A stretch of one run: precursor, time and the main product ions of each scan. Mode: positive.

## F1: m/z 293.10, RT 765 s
[179.1229, 72], [191.1341, 87], [195.0101, 81], [200.1744, 214], [211.0116, 67], [211.9416, 86], [221.1967, 72], [223.0142, 83], [235.2165, 184], [247.0250, 136], [249.1919, 90], [251.2447, 102], [257.0146, 125], [259.0181, 72], [261.1355, 243], [263.0443, 94], [263.7621, 82], [265.2009, 209], [269.7127, 85], [275.3362, 999], [283.8125, 84], [288.0145, 97]

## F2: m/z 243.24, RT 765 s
[109.1219, 180], [119.0321, 142], [140.8176, 97], [143.0123, 99], [147.1083, 141], [163.2119, 189], [169.9851, 187], [173.1221, 345], [174.9570, 391], [175.7824, 98], [181.1707, 221], [183.1505, 357], [185.9635, 107], [187.1571, 473], [188.2363, 444], [188.9856, 157], [197.1258, 980], [198.9533, 575], [201.1824, 510], [225.2050, 999], [226.2520, 497], [228.1840, 482]

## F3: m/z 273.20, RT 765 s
[99.9983, 204], [161.0310, 46], [170.1090, 43], [178.0599, 43], [179.0508, 43], [185.1521, 44], [200.9466, 57], [203.2060, 55], [205.2178, 74], [213.1960, 38], [215.0945, 174], [217.0287, 43], [227.0105, 105], [229.0310, 82], [231.2233, 94], [235.0304, 60], [241.2649, 70], [244.2101, 61], [245.1410, 224], [255.2003, 999], [256.2435, 85], [269.7306, 53]

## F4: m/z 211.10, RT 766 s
[80.9381, 84], [95.0429, 177], [109.0211, 129], [111.0616, 67], [113.0553, 76], [123.1065, 126], [137.1240, 162], [139.1471, 70], [141.1016, 120], [142.0269, 826], [147.1345, 89], [148.9635, 297], [151.1570, 97], [155.0081, 100], [159.1178, 318], [165.1383, 423], [169.0913, 102], [175.1957, 83], [177.1898, 236], [179.1402, 974], [183.0278, 452], [193.0859, 999]

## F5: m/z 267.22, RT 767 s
[133.1326, 84], [151.0609, 200], [154.9027, 110], [165.0639, 194], [167.1441, 143], [174.9233, 105], [181.0076, 84], [184.9039, 118], [189.0874, 84], [191.1459, 120], [193.2444, 210], [195.0659, 163], [207.2256, 271], [209.1251, 365], [217.2016, 478], [220.9457, 365], [231.1335, 101], [234.9296, 115], [237.9560, 117], [239.0199, 531], [246.7917, 91], [249.1736, 999]

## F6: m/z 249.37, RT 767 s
[95.1058, 85], [119.0671, 166], [135.0757, 180], [139.1341, 108], [147.1391, 151], [163.0206, 115], [173.0109, 88], [176.0442, 156], [177.1431, 99], [188.9075, 256], [191.2410, 291], [193.0336, 432], [194.9572, 178], [199.0541, 121], [203.1185, 684], [219.1035, 154], [221.1347, 330], [231.0331, 999], [234.1112, 224], [240.2874, 179], [242.9605, 100], [245.1959, 107]

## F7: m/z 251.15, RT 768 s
[110.8904, 131], [139.1757, 74], [153.1632, 76], [159.0690, 59], [164.9392, 76], [169.0149, 53], [175.1360, 68], [177.0623, 173], [179.0858, 86], [181.1164, 79], [191.1715, 130], [193.2385, 90], [201.2360, 384], [207.7957, 68], [214.9964, 119], [219.0748, 703], [223.1074, 164], [225.1953, 45], [227.7551, 276], [233.0011, 999], [237.1410, 50], [245.8048, 80]

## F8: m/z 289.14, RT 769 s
[123.1453, 52], [125.0778, 138], [159.0216, 163], [177.0086, 123], [187.2028, 103], [189.0468, 123], [198.8829, 56], [201.2057, 69], [215.2086, 55], [217.1590, 127], [220.9195, 672], [225.1776, 111], [226.9363, 142], [229.2772, 146], [231.1947, 123], [242.8578, 286], [247.1964, 62], [257.0862, 190], [260.1448, 58], [261.2328, 102], [271.0481, 999], [272.2113, 58]

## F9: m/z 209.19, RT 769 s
[95.1048, 62], [109.0878, 103], [121.1179, 88], [134.9457, 167], [139.0780, 450], [147.1664, 170], [149.0386, 157], [150.9145, 89], [152.9780, 75], [158.1546, 68], [163.0853, 367], [165.1683, 138], [166.1978, 89], [167.1539, 372], [173.1018, 93], [175.9324, 73], [181.0930, 122], [187.0632, 64], [191.1379, 999], [192.0042, 72], [196.8719, 67], [199.8450, 64]

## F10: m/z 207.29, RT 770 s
[85.0267, 60], [88.9138, 26], [97.1222, 28], [106.9954, 46], [109.0037, 75], [111.0392, 288], [119.0475, 52], [121.1435, 25], [123.0306, 218], [133.0081, 137], [145.1421, 49], [147.0329, 364], [149.1068, 182], [150.9796, 356], [160.9377, 197], [163.0430, 42], [165.1536, 407], [171.0723, 103], [173.1263, 22], [179.0560, 177], [189.0836, 999], [192.0991, 27]

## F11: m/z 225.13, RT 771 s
[97.0586, 62], [111.0937, 60], [135.1375, 77], [136.9489, 105], [139.0931, 78], [146.9860, 108], [151.0688, 98], [153.2025, 65], [160.9346, 61], [163.1171, 65], [165.2109, 81], [167.0657, 111], [169.1824, 104], [179.0125, 319], [183.0969, 213], [189.1340, 89], [193.1821, 253], [196.9897, 213], [200.7643, 74], [207.0938, 999], [208.0341, 91], [215.8941, 82]

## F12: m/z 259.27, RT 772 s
[87.8857, 26], [157.1371, 23], [159.8704, 27], [173.1980, 58], [174.0204, 25], [175.0611, 353], [181.1137, 26], [185.0758, 42], [186.9722, 78], [189.0389, 95], [197.1338, 26], [199.0946, 32], [203.2037, 213], [213.1078, 254], [213.9035, 44], [215.1971, 108], [217.1029, 27], [222.9243, 47], [231.1963, 999], [241.1566, 175], [243.9673, 127], [248.2226, 59]

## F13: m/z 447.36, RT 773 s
[221.2204, 55], [235.2970, 77], [255.1661, 134], [274.2042, 94], [303.1591, 172], [311.0425, 117], [313.8100, 64], [331.4041, 454], [333.7119, 80], [360.4395, 160], [371.3936, 66], [377.3959, 70], [388.6678, 186], [389.4771, 999], [390.3886, 370], [401.1204, 66], [403.1797, 59], [411.1031, 136], [415.2399, 208], [415.9048, 55], [418.3599, 59], [429.2956, 420]

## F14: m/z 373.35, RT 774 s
[159.0195, 56], [174.0231, 93], [188.1632, 120], [190.0345, 239], [255.1963, 127], [272.0006, 39], [272.9984, 208], [291.2251, 69], [293.0472, 40], [298.9784, 75], [305.2268, 90], [313.2427, 999], [314.2930, 188], [327.0865, 114], [329.1656, 80], [340.7633, 54], [341.3662, 81], [344.6988, 186], [346.2321, 39], [354.2983, 117], [355.1674, 256], [364.2453, 47]

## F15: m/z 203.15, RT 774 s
[95.1136, 205], [105.1219, 160], [107.0201, 126], [109.1249, 180], [118.9883, 308], [121.0389, 68], [123.0431, 37], [133.1172, 306], [135.0345, 224], [145.0066, 45], [147.1206, 999], [157.1573, 132], [159.0821, 51], [161.0644, 522], [175.2056, 283], [179.7861, 62], [182.1300, 20], [185.1278, 274], [186.0862, 23], [188.0715, 23], [194.0486, 21], [197.1064, 35]

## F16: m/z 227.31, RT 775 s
[91.0028, 206], [114.0637, 28], [133.1132, 26], [135.0772, 43], [147.1173, 57], [149.1694, 55], [153.1866, 36], [157.1483, 32], [159.0092, 999], [163.1977, 40], [165.1826, 37], [167.1248, 69], [169.1562, 30], [175.0778, 123], [176.9668, 33], [180.9664, 219], [185.8577, 25], [191.1637, 117], [193.1761, 41], [198.9710, 90], [209.0133, 580], [218.1316, 22]

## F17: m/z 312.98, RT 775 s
[91.0583, 172], [149.1290, 843], [219.9887, 85], [237.1842, 131], [239.2889, 132], [245.0870, 176], [251.7413, 112], [253.1872, 104], [267.0714, 306], [269.1370, 103], [271.1793, 289], [277.2869, 93], [280.1706, 165], [284.1661, 213], [285.0477, 253], [290.0526, 142], [294.1878, 299], [295.1364, 651], [296.2247, 353], [297.3443, 999], [303.0163, 160], [304.7644, 86]

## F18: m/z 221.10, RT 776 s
[91.0569, 417], [121.1460, 79], [122.9681, 110], [137.0315, 82], [147.1661, 123], [148.8742, 74], [151.0171, 144], [160.9837, 320], [161.9030, 57], [163.1138, 132], [165.1405, 126], [174.2252, 50], [175.1179, 285], [178.1241, 49], [179.0560, 117], [183.1862, 46], [184.9100, 179], [191.0217, 54], [198.1869, 49], [203.0452, 999], [204.1960, 46], [219.1500, 65]

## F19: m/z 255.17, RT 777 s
[87.9361, 171], [94.9826, 39], [100.0164, 146], [108.9474, 39], [115.9609, 999], [122.9448, 35], [135.0795, 91], [147.0704, 56], [185.0760, 36], [197.2534, 48], [198.9320, 67], [201.1877, 36], [203.1474, 732], [205.1420, 339], [209.2516, 52], [213.1277, 55], [227.2293, 147], [232.1375, 44], [237.0900, 146], [240.0186, 98], [244.1015, 41], [253.2624, 44]

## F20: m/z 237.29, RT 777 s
[90.9333, 83], [108.9726, 55], [123.0559, 63], [141.1180, 73], [149.0962, 111], [155.0876, 180], [162.9761, 193], [165.1816, 135], [167.1549, 84], [177.1271, 116], [181.0663, 207], [191.1308, 195], [194.9651, 125], [201.0836, 177], [203.2382, 237], [205.1017, 60], [208.9731, 98], [213.1298, 64], [213.8248, 199], [219.0834, 999], [224.8088, 66], [228.2800, 87]

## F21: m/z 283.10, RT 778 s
[110.9371, 138], [121.0286, 150], [147.0267, 274], [200.0338, 132], [208.9754, 196], [209.9340, 124], [214.8950, 165], [219.2100, 146], [222.0774, 236], [223.1786, 367], [224.0720, 187], [227.2434, 284], [229.0600, 126], [237.1999, 498], [239.0558, 277], [241.1976, 196], [247.2588, 195], [251.2411, 619], [253.2780, 164], [255.2325, 309], [258.7292, 173], [265.1768, 999]

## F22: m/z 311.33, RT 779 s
[175.0541, 19], [239.1519, 10], [247.9240, 14], [251.0000, 30], [265.1175, 30], [279.1004, 156], [282.1346, 21], [283.0559, 31], [289.2638, 27], [293.0186, 122], [294.0706, 66], [294.9529, 181], [296.0901, 999]

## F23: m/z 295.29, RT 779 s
[90.8922, 145], [159.0316, 999], [165.0228, 45], [167.0856, 50], [171.0887, 57], [195.1375, 46], [207.1544, 47], [209.0406, 40], [211.1356, 38], [226.2751, 43], [226.9896, 547], [231.1871, 63], [235.1060, 86], [236.9484, 89], [239.2454, 66], [249.0456, 101], [251.1402, 99], [259.1812, 64], [266.9581, 118], [277.1117, 452], [279.2124, 42], [285.7723, 43]

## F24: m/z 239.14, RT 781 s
[84.0356, 38], [108.9972, 57], [122.9505, 63], [132.9746, 146], [151.1300, 42], [155.0465, 49], [162.9655, 999], [165.1186, 49], [176.8620, 56], [179.1356, 194], [181.0521, 63], [183.0589, 72], [193.1209, 324], [196.2063, 66], [197.0071, 131], [203.2320, 100], [204.8351, 35], [207.0209, 361], [210.9763, 220], [221.0025, 607], [221.7564, 45], [227.1083, 37]

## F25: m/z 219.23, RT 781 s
[94.9664, 56], [105.0142, 61], [107.0121, 76], [109.0933, 78], [117.0353, 107], [119.0980, 67], [120.9455, 115], [131.1498, 47], [133.0270, 64], [135.1499, 93], [145.0304, 87], [149.1174, 61], [161.0746, 134], [163.1631, 162], [172.9283, 143], [175.2051, 78], [177.1398, 999], [191.0672, 224], [196.1186, 46], [201.1148, 578], [203.1805, 455], [207.0315, 73]

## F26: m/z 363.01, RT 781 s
[158.9874, 431], [211.0817, 142], [226.9057, 959], [253.2118, 93], [269.2342, 89], [282.3428, 91], [294.8952, 149], [299.2817, 89], [301.0622, 134], [305.3196, 95], [315.0268, 121], [316.3228, 100], [317.1770, 210], [319.3985, 102], [320.2109, 155], [325.1372, 140], [326.8024, 221], [330.9429, 218], [334.6785, 235], [343.9387, 432], [345.1419, 999], [360.3495, 188]

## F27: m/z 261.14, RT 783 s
[134.9234, 83], [138.9485, 364], [145.0517, 90], [160.9401, 76], [162.9957, 85], [175.1257, 226], [176.1542, 118], [185.0605, 110], [186.1839, 116], [187.0188, 122], [190.8778, 89], [192.9681, 124], [199.2566, 228], [214.7955, 111], [225.1868, 274], [229.1277, 342], [233.0783, 380], [237.8884, 138], [242.0495, 216], [243.0874, 999], [251.0108, 254], [251.8258, 67]

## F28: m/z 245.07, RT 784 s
[80.9505, 149], [129.1311, 153], [147.1299, 305], [150.8571, 988], [163.0617, 159], [177.0367, 534], [177.9111, 258], [185.0417, 353], [187.0044, 269], [187.9396, 189], [188.9924, 173], [199.0058, 398], [201.1451, 244], [202.0820, 209], [203.1251, 634], [204.0347, 253], [215.9637, 154], [216.8742, 411], [227.2142, 999], [228.0795, 247], [229.1736, 190], [230.2463, 178]

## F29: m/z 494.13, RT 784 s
[274.1205, 52], [275.3462, 62], [276.1447, 324], [294.2667, 101], [295.2809, 39], [358.3439, 39], [374.3315, 56], [375.2795, 41], [379.3016, 174], [396.2339, 51], [430.2300, 259], [434.4582, 42], [440.1024, 113], [446.9091, 50], [448.3742, 135], [449.2017, 37], [456.5310, 48], [458.3204, 999], [462.1160, 77], [466.2014, 285], [475.0019, 243], [476.2661, 270]

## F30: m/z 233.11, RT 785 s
[97.9769, 110], [104.9438, 104], [115.9794, 146], [145.0399, 177], [151.0849, 244], [159.0123, 126], [161.1407, 228], [171.0866, 124], [174.8342, 525], [177.1702, 402], [184.8540, 97], [187.0310, 536], [190.0335, 99], [191.0358, 255], [197.2118, 193], [203.0501, 225], [205.1700, 580], [216.1247, 125], [217.1886, 999], [220.9685, 215], [229.7508, 177], [233.1066, 214]

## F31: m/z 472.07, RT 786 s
[217.9490, 123], [314.0765, 43], [317.2698, 52], [329.0726, 59], [329.7870, 63], [350.7078, 69], [384.2819, 42], [389.1773, 69], [404.1813, 121], [413.4562, 47], [422.1417, 409], [426.1466, 50], [426.9565, 39], [436.4738, 37], [439.2922, 211], [440.1202, 999], [444.0997, 41], [453.0865, 145], [454.0804, 249], [455.1401, 46], [455.8891, 41], [463.4854, 116]

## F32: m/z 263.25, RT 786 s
[152.8811, 144], [159.1524, 135], [161.1462, 124], [175.1886, 151], [176.9572, 131], [179.1831, 196], [187.0261, 171], [195.2257, 157], [203.1646, 175], [205.1449, 128], [207.1253, 273], [216.8030, 215], [221.1289, 183], [222.9155, 181], [225.1140, 141], [227.1910, 236], [230.9667, 278], [235.0594, 575], [240.0514, 132], [245.0410, 999], [248.1464, 469], [252.1292, 145]

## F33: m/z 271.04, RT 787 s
[134.9917, 296], [161.1683, 42], [163.0659, 64], [173.0318, 48], [187.1122, 116], [190.1298, 41], [192.1948, 96], [197.0204, 46], [201.2381, 74], [203.1809, 210], [211.0714, 63], [212.9622, 51], [215.2305, 111], [224.2478, 55], [225.1380, 172], [228.2828, 65], [229.1203, 56], [235.1018, 70], [243.1134, 177], [252.2852, 361], [253.2080, 999], [261.0909, 54]

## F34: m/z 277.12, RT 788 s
[116.0501, 140], [165.0185, 127], [189.1569, 66], [190.1707, 97], [200.8222, 84], [205.0374, 67], [206.9039, 754], [210.8921, 72], [217.2135, 106], [218.2500, 53], [230.0564, 588], [231.0809, 364], [233.0091, 53], [235.1137, 999], [244.9501, 109], [249.0063, 407], [249.7739, 56], [258.2440, 87], [259.1673, 384], [261.2541, 72], [264.3062, 154], [267.3351, 76]

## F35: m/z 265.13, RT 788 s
[122.9613, 163], [134.9829, 573], [137.0735, 100], [149.0850, 138], [163.1178, 343], [165.1571, 113], [176.8310, 290], [183.1479, 124], [189.0638, 115], [193.2331, 280], [194.1705, 465], [195.1756, 274], [205.1217, 490], [207.1490, 619], [209.2366, 157], [236.1685, 187], [236.9485, 387], [237.8912, 95], [247.1302, 999], [254.9031, 189], [255.7993, 239], [261.2935, 126]

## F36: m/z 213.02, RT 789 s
[83.0658, 77], [99.0526, 45], [107.1335, 27], [109.0567, 25], [139.0348, 157], [142.1220, 82], [142.9987, 184], [144.9394, 25], [149.1612, 74], [152.8824, 53], [153.9029, 49], [157.0515, 113], [169.0457, 53], [169.9815, 67], [171.0830, 300], [174.9792, 72], [177.0338, 195], [185.1404, 273], [189.9839, 25], [195.1200, 999], [200.1599, 65], [207.0141, 36]

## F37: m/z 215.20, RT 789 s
[90.9396, 48], [95.0690, 72], [105.0052, 131], [110.9788, 37], [117.0042, 71], [119.1078, 125], [142.9252, 56], [145.0636, 100], [147.0680, 255], [157.8888, 178], [158.9627, 527], [162.1483, 44], [168.8780, 117], [171.2012, 60], [173.1208, 277], [178.9332, 104], [180.0640, 111], [187.1618, 422], [197.0663, 788], [198.0637, 999], [199.8580, 73], [204.1056, 87]

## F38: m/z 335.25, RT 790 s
[169.0843, 59], [173.0536, 64], [198.9732, 75], [202.9684, 77], [207.1402, 181], [218.1953, 130], [231.1943, 66], [232.9738, 133], [237.1476, 97], [261.0385, 84], [263.0493, 164], [267.0371, 63], [275.1149, 76], [279.2032, 146], [291.3224, 81], [299.0961, 64], [305.1168, 89], [306.6910, 106], [307.7693, 81], [308.8187, 90], [317.2531, 999], [318.0034, 60]

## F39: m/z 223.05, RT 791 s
[107.0554, 45], [109.0108, 107], [117.0935, 64], [123.0676, 133], [124.9715, 58], [147.0887, 111], [149.0053, 141], [151.1407, 122], [152.8891, 205], [160.9809, 79], [163.0406, 191], [165.0424, 49], [167.0829, 129], [176.8687, 337], [179.1885, 54], [181.0523, 263], [187.2014, 190], [190.9731, 82], [195.0818, 179], [198.8641, 39], [199.7904, 100], [204.9622, 999]

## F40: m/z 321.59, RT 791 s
[185.0651, 91], [220.7921, 85], [232.7561, 88], [244.9337, 86], [247.0974, 91], [248.9887, 99], [250.2831, 169], [251.2914, 121], [261.2459, 146], [262.2482, 121], [263.2840, 71], [265.1777, 227], [275.2485, 238], [277.2883, 86], [285.1866, 132], [289.1097, 85], [292.9881, 181], [294.2371, 94], [303.1150, 999], [304.3553, 144], [311.7510, 107], [312.3849, 71]

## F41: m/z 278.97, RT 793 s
[149.0779, 679], [165.0514, 125], [207.1603, 162], [208.1076, 209], [218.9644, 336], [227.1328, 129], [232.0420, 125], [233.0814, 221], [234.1380, 85], [235.1755, 238], [236.1766, 275], [237.1734, 111], [240.1737, 90], [241.9090, 88], [246.1695, 130], [250.0642, 175], [250.9877, 181], [261.2203, 999], [263.3220, 158], [270.1186, 190], [273.1718, 88], [275.0144, 89]

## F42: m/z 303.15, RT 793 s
[145.0341, 34], [161.1085, 40], [171.0899, 28], [174.9541, 36], [197.0116, 39], [203.2160, 29], [222.9316, 31], [228.8520, 150], [229.7378, 29], [232.9277, 32], [234.9709, 32], [243.0886, 59], [244.8414, 74], [257.0347, 999], [258.8102, 95], [265.0596, 35], [267.2690, 69], [273.8445, 60], [274.9839, 104], [284.1257, 99], [285.2418, 443], [286.1389, 77]

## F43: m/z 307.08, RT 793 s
[163.0940, 98], [189.0235, 67], [192.8332, 62], [207.1381, 149], [218.9651, 55], [221.0616, 87], [233.0956, 116], [247.1731, 103], [249.0683, 114], [250.9326, 81], [253.0899, 74], [263.1357, 70], [265.3182, 104], [271.1685, 140], [275.1806, 107], [278.0302, 97], [279.0053, 243], [283.0051, 87], [283.9568, 53], [285.8711, 67], [288.2689, 308], [289.0875, 999]

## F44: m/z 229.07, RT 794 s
[88.0030, 146], [105.0739, 120], [107.9463, 999], [109.0971, 123], [133.1733, 98], [146.9317, 135], [151.0416, 621], [154.9904, 130], [156.9333, 154], [160.8983, 420], [172.1300, 245], [173.0636, 233], [183.1869, 198], [184.8627, 143], [193.1379, 164], [198.0718, 97], [199.1637, 177], [200.0053, 210], [200.7950, 185], [210.1690, 418], [211.2301, 838], [213.0206, 149]

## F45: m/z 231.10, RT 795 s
[70.1009, 24], [98.0164, 999], [99.0401, 149], [107.9604, 21], [149.0875, 29], [156.9928, 26], [161.0754, 64], [163.0318, 42], [170.1940, 34], [170.9878, 52], [173.1545, 57], [185.0673, 138], [187.1540, 56], [189.2000, 58], [201.9536, 26], [203.1465, 60], [207.0007, 46], [207.8629, 22], [212.9174, 356], [214.0643, 39], [226.2274, 33], [227.1756, 26]

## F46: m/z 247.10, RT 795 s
[84.0966, 78], [95.0726, 74], [129.0334, 82], [131.0467, 139], [145.0115, 222], [149.1732, 475], [155.2013, 117], [159.1488, 110], [163.9199, 216], [172.9964, 530], [175.1282, 344], [187.1325, 179], [189.0459, 164], [190.9691, 262], [201.0977, 296], [203.0658, 151], [211.0852, 455], [214.9440, 73], [217.2132, 180], [224.2430, 155], [229.2783, 999], [231.2918, 74]

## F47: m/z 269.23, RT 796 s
[95.0388, 61], [135.0184, 65], [141.0119, 552], [149.1196, 105], [151.1172, 50], [156.9870, 59], [179.9208, 48], [191.0109, 116], [195.0648, 76], [202.9422, 85], [204.9805, 64], [211.0799, 73], [217.2053, 72], [219.1598, 185], [222.0436, 231], [222.9236, 119], [233.2093, 245], [240.1682, 70], [241.2731, 82], [245.7341, 98], [251.1609, 999], [257.0235, 66]

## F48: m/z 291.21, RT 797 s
[156.9359, 76], [160.9181, 51], [165.0276, 29], [167.1093, 999], [189.0508, 540], [197.0798, 46], [207.1769, 42], [215.1432, 36], [216.8824, 40], [230.9755, 421], [233.1646, 41], [244.9114, 97], [247.1672, 45], [249.0622, 50], [255.2156, 63], [259.2140, 54], [261.0403, 225], [263.2668, 53], [267.8325, 64], [273.3135, 169], [276.2614, 52], [279.0136, 50]

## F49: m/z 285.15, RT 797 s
[110.0007, 673], [124.0458, 53], [138.0445, 999], [161.0682, 55], [187.0415, 98], [197.1316, 73], [202.8368, 56], [217.0959, 246], [222.9993, 216], [226.2601, 42], [227.0599, 47], [229.0425, 56], [239.1702, 230], [241.0808, 52], [249.2125, 74], [253.0129, 45], [256.9810, 183], [258.2737, 51], [260.9302, 103], [261.7951, 119], [267.3016, 290], [271.2343, 42]

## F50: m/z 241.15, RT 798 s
[81.0477, 136], [122.9619, 128], [149.1678, 124], [152.9774, 125], [162.9563, 263], [170.9497, 165], [173.1861, 123], [181.1236, 201], [183.0732, 209], [183.9741, 126], [190.9768, 123], [197.0072, 257], [198.9734, 528], [200.0990, 253], [205.1326, 170], [209.1013, 562], [213.1422, 419], [215.9461, 117], [223.1556, 999], [226.1358, 463], [230.7892, 173], [232.0188, 263]

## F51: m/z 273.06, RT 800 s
[100.0223, 247], [135.1124, 58], [146.9554, 36], [161.0988, 34], [162.1028, 37], [172.1585, 41], [189.1375, 40], [190.9065, 50], [201.0957, 49], [213.2657, 106], [215.0604, 94], [217.2356, 53], [227.1834, 89], [230.1472, 109], [231.1737, 62], [234.8960, 67], [243.9531, 84], [245.1161, 185], [249.2867, 38], [254.1825, 791], [255.2834, 999], [257.0550, 67]

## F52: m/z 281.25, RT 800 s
[134.9749, 121], [148.9706, 98], [162.8966, 367], [165.0722, 150], [169.1101, 83], [181.0443, 283], [182.8985, 83], [193.1212, 170], [195.1279, 152], [203.0381, 89], [207.2603, 87], [209.1314, 82], [210.9791, 82], [220.9377, 381], [223.1636, 295], [234.1738, 156], [235.1137, 394], [237.1884, 269], [244.9456, 108], [253.0796, 165], [263.0337, 999], [263.8916, 454]

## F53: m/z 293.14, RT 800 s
[163.1752, 122], [164.9849, 56], [169.0655, 71], [193.2025, 62], [201.9071, 90], [205.1914, 86], [220.1003, 81], [225.1345, 117], [233.2521, 130], [235.1292, 107], [241.8234, 115], [244.1507, 81], [246.2164, 58], [247.2748, 79], [251.1427, 90], [254.7145, 113], [264.2766, 64], [265.2193, 92], [269.1462, 106], [275.0054, 999], [283.1443, 64], [284.2368, 101]

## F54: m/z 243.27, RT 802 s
[120.8422, 97], [123.9523, 105], [143.1109, 84], [173.2175, 328], [174.0547, 116], [175.0439, 102], [183.1411, 202], [185.0059, 118], [187.0682, 118], [197.1934, 507], [200.0975, 136], [201.0217, 340], [201.7978, 144], [206.8902, 146], [215.0266, 319], [215.8351, 93], [225.1503, 999], [226.1843, 600], [228.1330, 204], [229.1707, 237], [237.0769, 217], [239.2722, 246]

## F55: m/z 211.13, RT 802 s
[95.0117, 136], [99.0166, 69], [108.9176, 87], [113.0638, 63], [123.0790, 75], [137.1412, 124], [141.0050, 98], [142.0573, 999], [147.0764, 64], [149.0301, 201], [151.0837, 109], [155.0507, 130], [159.0387, 341], [165.1842, 272], [168.8582, 102], [175.0451, 190], [176.9654, 177], [179.1015, 149], [182.9498, 345], [193.0303, 895], [195.7953, 129], [196.7765, 74]

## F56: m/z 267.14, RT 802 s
[124.9886, 110], [146.8294, 191], [149.0522, 101], [163.0439, 139], [165.1402, 313], [172.9823, 225], [175.2047, 140], [181.1387, 105], [183.1690, 231], [189.1744, 130], [193.0796, 170], [195.2347, 598], [199.1555, 110], [207.1125, 662], [209.1563, 375], [211.0201, 515], [216.9876, 524], [221.2462, 270], [225.2664, 171], [229.2388, 135], [249.2157, 999], [252.0760, 355]

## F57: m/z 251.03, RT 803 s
[121.0700, 175], [122.9172, 228], [153.0304, 298], [162.2099, 146], [162.9422, 264], [167.1108, 255], [179.1478, 352], [180.1709, 226], [181.1815, 221], [186.0929, 175], [193.2263, 304], [201.1783, 819], [205.0149, 337], [206.7680, 243], [215.2074, 167], [219.1431, 175], [221.8479, 156], [223.1084, 444], [233.2738, 999], [236.0497, 302], [244.8962, 300], [245.7706, 421]

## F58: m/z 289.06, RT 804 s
[124.9123, 64], [145.1163, 52], [158.8647, 221], [161.1201, 61], [162.8546, 73], [176.8827, 91], [189.1338, 64], [191.0317, 96], [200.8971, 108], [205.1905, 124], [211.0481, 64], [215.1041, 78], [217.1789, 128], [220.9187, 662], [225.0352, 63], [229.0738, 99], [231.0494, 999], [243.1464, 212], [257.2191, 255], [259.1213, 157], [271.2805, 508], [273.1724, 74]

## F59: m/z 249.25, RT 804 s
[106.8735, 91], [121.1410, 138], [135.1718, 125], [137.0670, 157], [147.0172, 141], [161.1342, 116], [163.0111, 75], [175.0445, 195], [180.2161, 84], [189.0730, 270], [191.0803, 130], [199.1629, 104], [203.0503, 301], [205.0322, 141], [207.0872, 93], [217.2576, 93], [221.1549, 205], [231.2730, 999], [233.2242, 89], [234.2405, 133], [236.1768, 120], [240.7686, 84]

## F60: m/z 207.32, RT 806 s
[89.0138, 28], [99.0345, 13], [105.0592, 13], [106.8739, 19], [108.9381, 17], [118.9753, 21], [123.0031, 51], [133.0037, 86], [137.0620, 40], [145.1829, 61], [147.1435, 55], [149.0872, 65], [151.1390, 149], [161.0833, 75], [163.1513, 30], [165.1466, 999], [171.1616, 22], [173.0134, 20], [178.9651, 63], [189.0492, 307], [190.1269, 28], [202.1676, 25]

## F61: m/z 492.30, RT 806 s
[213.9921, 105], [234.0758, 89], [274.3176, 489], [275.1743, 66], [292.2059, 150], [293.3441, 205], [357.2485, 55], [372.1589, 67], [377.2232, 244], [378.0237, 64], [400.2729, 65], [428.3301, 458], [429.5142, 70], [438.3822, 187], [445.2149, 58], [446.1386, 233], [456.2152, 999], [457.4169, 223], [464.3133, 286], [473.2512, 228], [474.2724, 306], [475.3910, 77]

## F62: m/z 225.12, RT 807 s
[104.9848, 57], [137.0614, 53], [146.9797, 82], [150.9676, 54], [154.9586, 51], [160.9041, 83], [163.1149, 53], [164.8904, 149], [167.1940, 63], [169.0605, 119], [174.9604, 60], [178.9807, 215], [181.0388, 62], [189.0230, 212], [192.9722, 117], [196.0683, 89], [197.1679, 272], [201.2067, 87], [201.8503, 212], [207.0606, 999], [207.9419, 115], [215.0491, 53]

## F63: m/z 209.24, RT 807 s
[95.1332, 65], [103.0381, 53], [111.1374, 52], [121.0487, 62], [124.1107, 49], [133.1422, 61], [135.0921, 158], [137.1315, 78], [139.1133, 267], [149.0433, 358], [151.1185, 73], [153.1575, 117], [158.1692, 75], [163.0495, 988], [165.0166, 119], [166.9997, 428], [172.9966, 166], [180.9316, 114], [191.1022, 999], [192.2133, 268], [194.0819, 120], [196.7826, 92]

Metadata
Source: Okeania hirsuta
Project: Cyanobacteria, Okeania hirsuta
